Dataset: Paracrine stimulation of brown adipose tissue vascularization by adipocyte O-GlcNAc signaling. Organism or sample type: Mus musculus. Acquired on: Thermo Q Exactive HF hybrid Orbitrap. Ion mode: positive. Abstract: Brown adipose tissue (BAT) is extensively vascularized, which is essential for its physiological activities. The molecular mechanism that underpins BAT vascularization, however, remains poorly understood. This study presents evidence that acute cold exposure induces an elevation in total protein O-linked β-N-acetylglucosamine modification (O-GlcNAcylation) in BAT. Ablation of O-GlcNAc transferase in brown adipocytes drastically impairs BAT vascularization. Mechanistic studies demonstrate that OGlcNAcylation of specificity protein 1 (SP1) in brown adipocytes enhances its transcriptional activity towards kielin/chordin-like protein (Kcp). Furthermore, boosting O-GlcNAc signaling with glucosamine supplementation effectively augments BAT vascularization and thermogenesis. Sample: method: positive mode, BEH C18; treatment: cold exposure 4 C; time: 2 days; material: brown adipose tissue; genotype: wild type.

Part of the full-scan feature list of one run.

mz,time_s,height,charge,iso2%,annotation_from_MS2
349.0543,95,6.1e7,1,2,
137.0460,95,2.8e7,-,-,
133.1056,96,1.0e7,-,-,
137.0460,97,2.7e7,-,-,
132.1020,102,1.3e8,1,-,
135.1208,102,3.4e7,1,-,
133.1053,102,9.9e6,-,-,
86.0965,103,2.0e7,-,-,C5H12N+
141.9588,108,5.7e6,-,-,
137.0459,110,3.3e7,-,-,
141.9588,112,5.8e6,-,-,
141.9588,114,5.8e6,-,-,
137.0459,115,4.1e7,1,-,
269.0880,115,1.4e7,1,1,
172.9772,133,1.1e7,-,-,
141.9588,140,5.4e6,-,-,
166.0864,154,8.9e7,-,-,C9H12NO2+
141.9588,154,5.6e6,-,-,
128.1077,155,2.3e7,-,-,
163.9768,155,7.4e6,-,-,
166.0863,156,2.2e8,1,-,C9H12NO2+
128.1077,156,2.5e7,-,-,
174.1134,156,7.8e6,-,-,
121.0842,156,6.8e6,-,-,
128.1077,157,3.2e7,1,-,
120.0809,158,9.5e7,1,-,C8H10N+
167.0896,158,3.2e7,1,-,
166.0864,160,3.9e8,1,-,C9H12NO2+
175.1166,160,1.7e8,1,-,
120.0809,160,1.3e8,1,-,C8H10N+
128.1078,160,4.4e7,1,-,
174.1134,160,1.4e7,-,-,
121.0842,160,1.2e7,1,-,
103.0544,160,9.4e6,-,-,
120.0809,161,1.2e8,1,-,C8H10N+
220.1180,183,3.5e7,1,1,pantothenic acid; C9H17NO5 [M+H]+
247.1288,187,1.9e7,1,1,aspartylleucine; C10H18N2O5 [M+H]+
384.1148,190,2.1e7,1,2,S-N6-succinyladenosine; C14H17N5O8 [M+H]+
210.1285,194,1.5e8,1,1,
209.1226,194,9.4e6,-,-,
210.1284,195,2.7e8,1,1,
192.0958,195,8.6e7,1,6,
193.1019,195,3.7e7,1,1,
211.1318,195,3.6e7,1,1,
209.1225,196,2.2e7,1,10,
191.0897,196,2.1e7,-,-,
163.9768,197,1.2e7,1,-,
141.9588,197,5.6e6,-,-,
205.0973,197,1.1e8,1,1,Tryptophan; C11H12N2O2 [M+H]+
188.0708,197,6.4e7,1,1,
298.0967,207,6.0e6,1,4,5'-methylthioadenosine; C11H15N5O3S [M+H]+
281.1130,210,8.8e6,1,-,Asp-Phe; C13H16N2O5 [M+H]+
114.0915,218,7.0e6,1,-,
163.9768,234,1.1e7,-,-,
172.0065,234,7.9e6,1,5,C6H6NO3S+
163.9768,244,1.1e7,-,-,
457.2659,259,7.6e6,1,3,C21H37N4O7+
377.1455,261,5.4e6,1,-,Riboflavin; C17H20N4O6 [M+H]+
149.0235,263,5.8e6,1,1,
163.9768,265,9.9e6,-,-,
172.1334,286,5.6e6,1,-,
262.0744,296,1.4e7,1,5,C10H16NO5S+
284.0563,296,5.4e6,1,4,C10H15NNaO5S+
127.1118,321,7.2e6,-,-,C8H15O+
109.1013,322,1.0e8,1,-,C8H13+
167.1044,322,4.8e7,1,-,
127.1119,322,1.9e7,1,-,C8H15O+
145.1225,322,8.3e6,1,-,
218.2116,333,7.7e6,1,-,
243.0877,340,6.2e6,1,-,lumichrome; C12H10N4O2 [M+H]+
163.0607,342,8.6e6,1,7,
139.1119,368,1.3e7,1,-,Isophorone; C9H14O [M+H]+
264.2321,380,8.4e6,1,1,C17H30NO+
119.0857,380,5.4e6,1,-,
183.1357,390,1.7e7,1,-,
84.9598,404,5.4e6,-,-,
246.2427,405,1.0e7,1,1,C14H32NO2+
84.9597,406,5.6e6,-,-,
135.0805,406,7.2e6,1,-,C9H11O+
261.1096,410,5.6e6,1,-,
84.9598,410,5.4e6,-,-,
84.9597,415,5.4e6,-,-,
84.9597,417,5.5e6,-,-,
84.9597,422,5.7e6,-,-,
158.1541,426,7.6e6,1,-,C9H20NO+
84.9598,429,5.7e6,-,-,
228.1958,432,1.4e7,1,1,
84.9598,439,5.8e6,-,-,
387.1800,442,8.6e7,1,3,C22H27O6+
404.2066,442,4.6e7,1,3,C22H30NO6+
409.1619,442,2.4e7,1,3,
432.2380,442,6.3e6,1,3,C24H34NO6+
267.1227,442,5.9e6,1,-,C14H19O5+
105.0700,442,5.5e6,1,-,
790.3794,442,5.3e6,1,15,
84.9598,453,6.6e6,-,-,
274.2738,453,4.9e8,1,1,
318.3002,454,1.6e7,1,-,
311.1851,456,9.9e6,1,-,
84.9598,457,6.0e6,-,-,
230.2478,459,1.3e7,1,-,
84.9597,460,5.9e6,-,-,
186.2218,463,1.1e7,1,1,C12H28N+
272.2582,465,5.1e7,1,1,
84.9598,465,5.9e6,-,-,
195.1018,465,1.1e7,1,-,
258.2426,468,4.6e7,1,1,
84.9598,469,6.1e6,-,-,
415.2113,473,6.5e7,1,4,
432.2379,473,3.8e7,1,4,
437.1933,473,2.0e7,1,4,
149.0962,473,1.5e7,1,-,C10H13O+
460.2694,473,6.2e6,1,4,
172.1697,474,3.1e7,1,-,C10H22NO+
302.2147,474,6.3e6,1,4,C16H32NO2S+
84.9598,476,6.3e6,-,-,
228.1958,479,9.7e6,1,1,
279.1015,485,2.7e7,1,2,C18H15O3+
325.1433,485,1.3e7,1,2,C20H21O4+
347.1252,485,1.2e7,1,2,
415.2115,485,6.5e6,1,3,
84.9598,487,6.3e6,-,-,
73.0649,488,5.4e6,-,-,
302.3052,488,2.7e7,1,2,
318.2414,489,7.2e8,1,2,
340.2236,489,1.1e8,1,2,
317.2386,489,1.1e7,-,-,
635.4765,489,9.2e6,1,9,
363.2996,489,5.9e6,1,-,
79.5590,489,5.8e6,-,-,
241.1775,494,1.2e7,1,-,
183.1358,494,7.0e6,1,-,
73.0649,495,8.6e6,-,-,
235.1692,497,1.5e7,1,1,C15H23O2+
277.1797,498,7.0e6,1,-,
186.1854,499,9.5e6,1,-,
296.2218,501,7.6e6,1,-,
249.1849,502,6.0e6,1,-,
73.0649,505,6.7e6,-,-,
163.0755,506,2.7e7,1,-,C10H11O2+
365.1358,506,1.9e7,1,2,
343.1539,506,1.1e7,1,2,C20H23O5+
73.0649,507,7.4e6,-,-,
191.0858,508,7.1e6,1,-,
73.0649,508,7.7e6,-,-,
87.0806,508,5.5e6,-,-,
279.1591,512,6.6e7,1,1,C16H23O4+
337.2348,512,4.0e7,1,1,
332.2795,512,3.4e7,1,1,C18H38NO4+
315.2529,512,2.4e7,1,2,
279.2318,512,2.1e7,1,2,
297.2424,512,1.9e7,1,2,C18H33O3+
149.0235,513,3.6e7,-,-,
73.0649,513,9.0e6,-,-,
330.3366,514,1.5e7,1,2,C20H44NO2+
279.1591,516,8.5e7,1,1,
424.3424,516,1.6e7,1,3,C25H46NO4+
150.0269,516,6.4e6,1,-,
301.1410,517,4.4e7,1,1,
205.0863,517,1.7e7,1,-,C12H13O3+
229.1412,517,6.0e6,-,-,
280.2635,517,1.0e7,1,2,
73.0649,517,9.7e6,-,-,
87.0806,518,8.5e6,-,-,
84.9598,518,6.7e6,-,-,
200.2011,521,5.0e7,1,-,
229.1412,521,5.6e6,-,-,
296.2583,521,2.3e7,1,2,C18H34NO2+
87.0806,522,9.6e6,-,-,
73.0649,522,1.1e7,-,-,
73.0649,524,1.1e7,-,-,
318.2403,524,1.1e7,1,2,C18H33NNaO2+
116.9861,525,5.6e6,-,-,
280.2634,525,1.2e7,1,2,
87.0805,525,1.1e7,-,-,
320.2559,525,5.6e6,1,-,
426.3579,529,8.1e6,1,3,C25H48NO4+
87.0806,529,1.1e7,-,-,
84.9598,529,6.7e6,-,-,
75.0442,530,5.4e6,-,-,
279.2317,531,2.5e7,1,2,C18H31O2+
319.2242,531,5.9e6,1,-,
116.9860,532,5.7e6,-,-,
87.0805,533,1.4e7,-,-,
73.0649,533,1.4e7,-,-,
309.2035,533,8.4e6,1,-,
358.3678,533,8.0e6,1,2,C22H48NO2+
199.1695,533,7.1e6,1,-,C12H23O2+
226.2167,536,5.7e6,1,-,C14H28NO+
75.0442,536,5.7e6,-,-,
229.1411,538,6.2e6,-,-,
73.0649,540,1.5e7,-,-,
303.2318,540,1.4e7,1,-,
229.1412,541,6.8e6,-,-,
298.2740,541,6.8e6,1,2,C18H36NO2+
75.0442,541,6.6e6,-,-,
116.9860,541,5.9e6,-,-,
280.2635,541,5.6e6,1,-,
320.2559,541,5.4e6,1,-,
73.0649,542,1.6e7,-,-,
